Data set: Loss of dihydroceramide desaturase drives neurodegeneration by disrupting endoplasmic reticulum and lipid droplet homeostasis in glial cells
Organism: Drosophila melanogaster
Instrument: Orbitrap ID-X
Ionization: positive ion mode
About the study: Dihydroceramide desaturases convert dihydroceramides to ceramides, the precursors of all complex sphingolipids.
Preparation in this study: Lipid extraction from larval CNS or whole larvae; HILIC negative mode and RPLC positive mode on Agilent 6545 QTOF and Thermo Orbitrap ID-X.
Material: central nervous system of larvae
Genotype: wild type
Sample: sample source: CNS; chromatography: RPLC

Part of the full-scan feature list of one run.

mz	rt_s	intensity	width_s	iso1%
513.843	15	9.5e5	1	14
466.817	15	4.3e5	1	-
490.817	15	4.2e5	1	-
481.889	15	3.4e5	1	-
208.181	15	5.0e5	4	13
352.935	16	8.8e5	3	2
550.881	16	3.4e5	3	-
259.168	22	1.2e6	4	14
253.239	22	1.2e6	5	14
226.191	22	5.6e5	4	13
225.207	24	1.8e6	5	12
572.863	24	3.6e5	52	4
550.881	24	4.9e5	52	4
374.917	24	3.6e5	52	3
726.845	24	3.4e5	51	5
352.935	55	8.2e5	54	3
608.089	73	3.4e5	4	17
243.183	74	1.3e6	4	31
441.332	74	4.1e5	4	27
485.359	75	3.6e6	4	28
664.116	75	8.9e5	4	22
348.070	75	1.3e6	3	11
428.037	75	4.1e5	3	10
308.091	76	8.2e5	3	11
521.335	76	6.7e5	3	28
384.772	76	1.8e6	3	47
258.110	76	6.6e5	2	8
499.374	76	6.3e5	3	33
349.118	76	4.5e5	2	16
202.180	77	6.4e6	2	-
382.866	77	4.3e5	2	-
262.907	78	3.7e5	4	-
202.180	79	9.2e6	2	1
204.123	79	1.9e6	4	10
302.196	79	1.4e6	4	17
203.183	79	1.2e6	4	5
246.206	79	4.5e5	4	15
342.847	79	3.4e5	3	-
365.105	79	3.4e6	6	13
222.889	79	9.2e5	3	-
214.006	79	8.5e5	4	-
456.720	79	6.7e5	2	-
280.847	79	6.6e5	3	-
398.761	79	6.3e5	2	-
340.803	79	5.6e5	2	-
423.064	79	5.3e5	3	15
338.806	79	5.1e5	2	-
396.764	79	5.0e5	3	-
256.821	79	4.3e5	2	-
282.844	79	4.3e5	3	-
284.889	79	4.3e5	4	-
458.717	79	4.0e5	3	-
454.723	79	3.9e5	2	-
432.694	79	3.9e5	2	-
430.697	79	3.9e5	2	-
514.679	79	3.8e5	3	-
364.829	79	3.5e5	5	-
516.676	79	3.5e5	3	-
346.222	79	3.4e5	4	20
400.758	79	3.3e5	2	-
302.829	79	5.0e5	5	-
392.796	79	3.9e5	3	-
271.965	79	3.9e5	3	-
206.894	79	3.6e5	3	-
304.826	79	3.6e5	4	-
400.827	81	4.8e5	3	-
402.824	81	4.7e5	4	-
342.869	81	4.6e5	4	-
536.802	81	4.0e5	4	-
538.799	81	4.0e5	3	-
468.815	81	3.9e5	3	-
470.812	81	3.5e5	3	-
226.951	81	6.5e6	3	3
216.923	81	3.5e6	5	2
219.083	81	1.9e6	3	5
420.885	81	1.7e6	3	7
352.898	81	1.3e6	4	-
488.872	81	1.2e6	3	7
410.856	81	1.1e6	4	-
546.831	81	8.1e5	3	-
478.844	81	7.7e5	3	-
244.871	81	7.4e5	5	-
312.858	81	6.2e5	4	-
412.853	81	6.0e5	4	-
480.841	81	5.1e5	3	-
242.001	81	5.0e5	4	-
604.790	81	4.3e5	3	-
354.895	81	4.1e5	4	-
344.866	81	3.4e5	4	-
362.926	81	1.4e6	3	6
556.860	81	1.0e6	3	8
498.901	81	9.7e5	3	8
566.889	81	8.8e5	3	8
624.847	81	8.6e5	3	8
614.818	81	7.2e5	3	-
548.828	81	5.3e5	3	-
682.806	81	5.1e5	3	-
616.815	81	4.8e5	3	-
672.777	81	4.0e5	3	-
606.787	81	3.8e5	3	-
516.820	81	3.5e5	3	-
674.774	81	3.5e5	3	-
684.803	81	3.3e5	3	-
692.835	82	4.4e5	3	16
760.822	82	3.5e5	2	-
430.914	82	1.7e6	3	8
525.288	82	5.8e5	3	26
634.876	82	5.3e5	2	-
216.196	82	4.4e5	3	13
569.314	82	4.2e5	3	29
679.512	82	4.0e5	3	43
319.136	82	3.5e5	2	-
316.212	83	1.2e7	2	17
305.157	83	3.6e6	3	14
272.186	83	2.5e6	3	16
349.183	83	1.2e6	3	17
393.210	83	7.0e5	2	15
322.887	83	6.4e5	3	-
254.899	83	6.4e5	4	-
481.262	83	6.1e5	2	22
242.925	83	6.0e5	2	-
437.236	83	5.6e5	2	21
520.333	83	5.5e5	2	25
476.307	83	4.6e5	3	21
232.897	83	3.8e5	2	-
232.917	83	3.8e5	4	-
432.280	83	3.8e5	3	22
564.359	83	3.6e5	3	28
499.374	83	3.5e5	2	-
275.110	83	3.4e5	2	-
453.210	83	3.4e5	6	23
497.236	83	3.3e5	5	24
217.105	83	1.4e7	4	9
261.131	83	1.1e7	5	10
283.175	83	7.2e5	5	12
344.228	83	4.9e5	5	-
300.202	83	4.2e5	4	16
388.254	83	3.5e5	3	-
409.183	84	5.0e5	7	18
239.149	84	1.7e6	5	10
365.157	84	9.7e5	7	15
321.131	86	1.6e6	7	13
277.105	86	3.3e6	6	12
233.079	86	3.1e6	6	8
231.099	90	1.0e6	6	10
305.136	90	4.2e5	6	12
348.210	90	3.7e5	7	21
391.780	90	3.7e5	6	48
228.232	91	5.0e5	7	15
330.228	92	6.7e5	6	-
599.390	93	2.5e6	5	35
215.125	93	2.2e6	7	10
526.361	94	7.2e5	6	61
223.090	97	7.4e5	4	12
327.073	97	4.0e5	3	17
273.167	97	8.3e5	4	14
613.406	97	7.8e5	3	34
334.238	99	4.5e5	3	22
441.788	99	2.2e6	5	48
882.568	99	1.1e6	4	51
533.369	99	4.2e5	5	63
430.243	102	6.4e6	3	23
331.209	102	4.0e5	4	15
205.079	113	7.5e6	5	12
471.073	113	2.0e6	5	23
308.028	115	3.6e5	7	12
713.422	121	8.8e5	4	41
583.377	121	8.7e5	8	64
219.095	123	5.5e5	4	12
488.301	129	2.1e6	5	30
346.222	129	3.6e5	4	21
460.269	130	2.2e7	4	29
415.212	130	1.1e7	4	27
502.316	130	5.0e6	5	31
432.238	130	2.1e6	3	26
516.332	130	1.5e6	4	32
458.254	130	8.4e5	4	23
459.249	130	4.6e5	4	19
551.298	136	5.2e5	4	27
639.350	137	2.2e6	4	31
656.377	137	2.2e6	4	33
595.324	137	1.8e6	4	29
832.482	137	7.1e5	4	42
684.408	137	5.8e5	4	35
728.435	137	4.8e5	4	34
612.351	137	4.7e5	4	31
640.382	137	3.7e5	4	32
876.508	137	3.5e5	4	43
700.403	137	2.6e6	4	36
744.429	137	2.4e6	4	36
788.456	137	1.5e6	4	42
683.377	137	1.1e6	4	37
727.403	137	5.4e5	4	36
460.269	144	1.5e6	6	29
415.212	144	1.0e6	7	27
304.285	144	5.1e5	5	19
498.804	157	4.9e5	6	54
1016.672	181	3.4e5	5	54
517.353	182	4.5e5	5	57
722.468	183	4.2e5	5	39
972.646	184	8.2e5	5	54
495.340	184	8.7e5	5	54
398.327	184	6.6e5	5	25
678.442	185	7.2e5	5	38
473.327	186	1.1e6	5	53
928.620	187	2.2e6	5	54
634.416	187	1.1e6	5	33
662.448	187	3.4e5	5	36
912.625	188	4.5e5	5	54
884.594	189	4.4e6	5	50
451.314	189	5.6e5	4	45
590.390	189	1.2e6	5	33
618.421	190	3.9e5	5	36
840.568	192	9.9e6	5	47
546.364	192	1.8e6	5	29
868.599	192	8.9e5	4	48
574.395	192	7.0e5	4	33
352.935	193	2.0e6	4	2
374.917	193	1.1e6	2	-
550.881	193	9.5e5	7	-
572.863	193	8.8e5	30	5
396.899	193	6.7e5	102	-
748.827	193	5.7e5	7	6
418.881	193	5.1e5	30	-
594.845	193	5.1e5	4	-
528.899	193	4.4e5	4	-
770.809	193	4.2e5	4	-
220.935	193	3.9e5	103	-
502.338	194	1.6e6	4	31
796.541	195	2.7e7	3	45
486.343	195	2.8e6	3	27
824.573	195	2.4e6	4	52
530.369	195	1.8e6	2	27
817.471	195	6.1e5	4	37
801.497	195	4.6e5	4	40
507.293	195	4.0e5	2	35
463.267	195	3.7e5	3	22
458.311	196	9.0e5	4	-
752.515	196	3.0e7	6	43
780.547	196	2.8e6	5	45
773.445	196	7.0e5	5	47
757.471	196	4.5e5	6	43
442.316	199	1.4e6	5	29
414.285	199	3.5e5	5	29
708.489	199	6.7e7	4	42
736.521	199	6.8e6	3	44
729.419	199	1.6e6	3	38
713.445	199	9.9e5	3	40
398.290	199	7.1e5	4	24
664.495	201	3.3e5	6	-
664.463	204	6.1e7	6	37
692.494	204	5.7e6	5	40
685.392	204	1.3e6	6	39
669.418	204	8.2e5	6	36
620.436	205	1.2e8	3	36
648.468	205	1.5e7	3	37
641.366	205	2.8e6	3	35
625.392	205	1.9e6	3	33
603.411	205	6.4e5	3	58
690.515	205	5.1e5	3	-
647.448	205	3.7e5	3	-
576.410	209	1.5e8	3	34
581.366	209	2.1e6	2	23
559.384	209	1.4e6	2	42
770.809	209	6.2e5	1	-
726.845	209	5.9e5	4	-
220.935	209	5.6e5	2	-
646.489	209	4.8e5	4	30
603.422	209	4.5e5	2	-
610.810	209	3.5e5	1	-
604.442	209	1.3e7	4	43
597.340	209	1.8e6	4	49
515.358	213	2.5e6	3	30
532.384	213	1.1e8	3	31
560.416	213	3.9e7	2	33
537.340	213	2.6e6	2	32
553.314	213	2.5e6	2	35
602.463	213	9.0e5	2	41
588.447	213	5.0e5	2	42
559.396	213	3.6e5	2	-
616.478	213	3.4e5	2	44
471.332	216	2.9e6	6	26
581.810	216	3.8e5	1	-
488.358	216	9.7e7	2	30
516.389	216	4.2e7	2	30
493.314	216	3.7e6	2	29
558.437	216	1.7e6	1	35
509.288	216	1.4e6	2	31
544.421	216	8.5e5	1	22
572.452	216	5.7e5	1	34
444.332	219	2.8e7	5	27
427.305	220	4.1e6	5	28
449.287	220	9.7e5	6	28
472.363	221	2.5e7	5	29
514.410	221	1.1e6	4	35
500.395	221	6.2e5	4	28
528.426	221	4.1e5	5	28
401.309	223	2.5e6	5	12
428.337	224	1.7e7	5	27
400.306	224	1.1e7	5	-
383.279	224	3.8e6	5	23
470.384	224	1.6e6	5	28
456.368	224	7.8e5	5	29
405.261	224	7.0e5	5	19
271.154	224	5.6e5	5	16
484.400	224	4.4e5	5	27
384.311	227	3.0e6	5	23
356.280	227	2.1e6	5	22
284.331	235	4.7e5	7	20
400.342	246	3.8e5	7	25
426.358	270	4.4e5	8	27
454.293	272	4.0e5	6	25
377.236	291	8.5e5	5	19
480.309	298	3.5e5	7	24
576.411	301	1.9e6	1	33
532.384	301	1.7e6	1	33
620.437	301	1.6e6	1	37
664.463	301	1.2e6	1	-
488.358	301	1.2e6	1	31
708.489	301	7.7e5	1	-
581.811	301	7.1e5	2	-
444.332	301	6.7e5	1	26
460.269	301	3.5e5	2	34
412.379	311	3.7e5	5	-
358.368	336	5.8e6	5	23
462.379	336	4.9e5	4	23
312.363	346	7.5e5	8	22
618.379	360	2.7e6	7	40
576.332	360	1.8e6	7	37
531.274	360	1.1e6	6	37
632.395	360	9.9e5	7	41
604.363	360	8.6e5	7	43
428.374	365	8.5e5	7	28
504.390	402	3.8e5	7	28
682.363	416	7.9e6	5	38
637.305	416	2.4e6	5	36
710.394	416	7.0e5	5	37
680.348	416	6.6e5	5	64
654.332	417	4.9e6	5	38
724.410	417	3.1e6	5	41
738.426	417	2.8e6	5	43
702.494	417	4.1e5	4	43
714.605	453	4.1e5	5	41
271.917	454	8.0e5	2	-
406.854	454	3.9e5	3	-
440.410	463	3.6e6	8	31
271.917	464	6.6e5	13	3
406.855	464	4.7e5	13	2
770.668	579	3.9e5	6	48
573.226	601	3.4e5	10	27
760.647	601	5.0e5	6	44
359.316	601	4.5e5	7	21
381.298	602	3.4e6	6	25
352.935	602	1.1e6	11	3
739.606	602	1.1e6	6	45
748.595	602	5.8e5	6	-
742.636	602	5.7e5	6	43
341.305	602	4.9e5	7	25
550.881	602	4.4e5	15	5
443.268	604	3.5e5	10	24
747.592	604	1.3e6	6	-
765.602	604	5.7e5	6	-
769.647	604	5.0e5	7	41
770.668	606	5.0e5	5	46
788.678	606	3.8e5	5	46
1042.703	621	3.3e5	6	64
468.441	639	1.9e6	8	32
628.195	641	5.3e5	5	50
780.481	682	5.6e5	7	-
418.881	700	3.6e5	208	-
666.368	714	1.5e6	5	40
723.434	714	7.4e5	5	21
621.311	715	3.6e5	5	37
708.415	716	2.2e6	5	41
722.431	716	1.7e6	5	-
848.528	716	4.6e5	6	50
638.337	716	4.0e5	5	35
540.426	722	1.1e6	6	35
874.544	740	3.4e5	6	49
782.497	751	9.8e5	6	48
702.213	760	6.7e5	5	61
220.935	767	3.4e5	223	-
934.640	782	7.7e5	5	60
850.544	782	9.6e5	5	47
962.671	782	5.7e5	5	67
631.481	784	1.2e6	7	38
736.491	788	4.0e5	6	47
728.522	789	1.1e6	8	44
758.497	793	5.9e5	7	44
850.544	799	1.7e6	5	49
833.517	799	4.4e5	5	49
855.499	799	4.3e5	5	45
573.488	799	4.2e5	5	45
754.538	805	5.8e6	8	47
758.497	810	5.1e5	6	48
876.559	814	2.6e6	6	51
881.515	814	5.9e5	6	51
859.533	814	5.3e5	6	51
599.504	814	4.8e5	6	42
904.591	814	4.2e5	6	55
